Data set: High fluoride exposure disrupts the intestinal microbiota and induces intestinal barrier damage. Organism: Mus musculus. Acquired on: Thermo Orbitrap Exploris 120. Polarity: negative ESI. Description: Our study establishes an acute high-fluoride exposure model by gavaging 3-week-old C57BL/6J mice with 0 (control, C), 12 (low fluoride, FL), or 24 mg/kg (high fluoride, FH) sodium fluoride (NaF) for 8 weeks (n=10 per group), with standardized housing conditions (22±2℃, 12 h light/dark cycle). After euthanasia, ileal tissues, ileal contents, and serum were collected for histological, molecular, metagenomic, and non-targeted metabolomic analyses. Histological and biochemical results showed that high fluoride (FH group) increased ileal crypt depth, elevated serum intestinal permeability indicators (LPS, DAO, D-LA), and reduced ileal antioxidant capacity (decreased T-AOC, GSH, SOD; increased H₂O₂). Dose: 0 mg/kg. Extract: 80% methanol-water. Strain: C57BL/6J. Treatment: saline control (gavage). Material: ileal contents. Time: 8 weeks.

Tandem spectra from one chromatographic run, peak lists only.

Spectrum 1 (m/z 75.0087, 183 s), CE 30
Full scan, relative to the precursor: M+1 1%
M/Z:
72.993, 75.009
I:
14, 999

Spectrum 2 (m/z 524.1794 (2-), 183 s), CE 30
M/Z:
145.050, 152.996, 166.087, 379.088, 412.647, 437.267, 443.645, 468.171, 557.534, 700.225, 786.272, 1020.075
I:
226, 999, 245, 216, 343, 865, 236, 634, 240, 444, 280, 217

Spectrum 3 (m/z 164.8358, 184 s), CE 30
M/Z:
46.977, 72.949, 72.993, 79.957, 96.960, 121.029, 147.045, 164.836
I:
20, 20, 20, 24, 23, 36, 116, 999

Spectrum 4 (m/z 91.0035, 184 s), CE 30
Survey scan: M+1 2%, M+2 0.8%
M/Z:
44.998
I:
999

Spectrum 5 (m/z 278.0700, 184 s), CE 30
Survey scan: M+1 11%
M/Z:
74.025, 113.036, 124.007, 160.077, 164.072, 260.060, 278.070
I:
39, 30, 79, 50, 88, 30, 999

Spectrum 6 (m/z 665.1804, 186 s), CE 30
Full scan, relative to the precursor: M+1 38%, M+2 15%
M/Z:
203.082, 259.017, 330.017, 461.090, 462.093
I:
48, 34, 170, 999, 60

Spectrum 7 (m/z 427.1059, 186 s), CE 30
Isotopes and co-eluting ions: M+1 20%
M/Z:
79.957, 80.965, 203.082, 204.085, 297.111, 315.123, 327.125, 345.132, 427.108
I:
94, 275, 178, 34, 31, 830, 107, 48, 999

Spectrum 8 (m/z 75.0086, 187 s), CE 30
M/Z:
72.993, 75.009
I:
14, 999

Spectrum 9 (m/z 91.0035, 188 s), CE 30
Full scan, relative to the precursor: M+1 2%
M/Z:
44.998
I:
999

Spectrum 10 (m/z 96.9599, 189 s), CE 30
M/Z:
59.899, 78.959, 96.960
I:
7, 56, 999

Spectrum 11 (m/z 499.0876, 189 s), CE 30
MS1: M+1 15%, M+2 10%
M/Z:
79.957, 80.965, 96.960, 120.012, 176.107, 198.944, 209.961, 236.111, 251.953, 298.111, 300.180, 311.677, 326.967, 332.099, 342.979, 380.084, 412.055, 419.129, 499.087
I:
54, 102, 73, 156, 158, 96, 52, 97, 83, 999, 48, 45, 64, 179, 54, 72, 579, 394, 751

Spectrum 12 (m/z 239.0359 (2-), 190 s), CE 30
M/Z:
59.383, 79.957, 80.965, 122.975, 176.054, 176.557, 200.002, 219.020, 224.276, 227.797, 239.036, 244.215, 253.132, 299.139, 352.110, 353.117, 379.097, 397.105
I:
30, 583, 999, 38, 215, 67, 73, 331, 32, 32, 93, 31, 36, 69, 95, 86, 37, 100
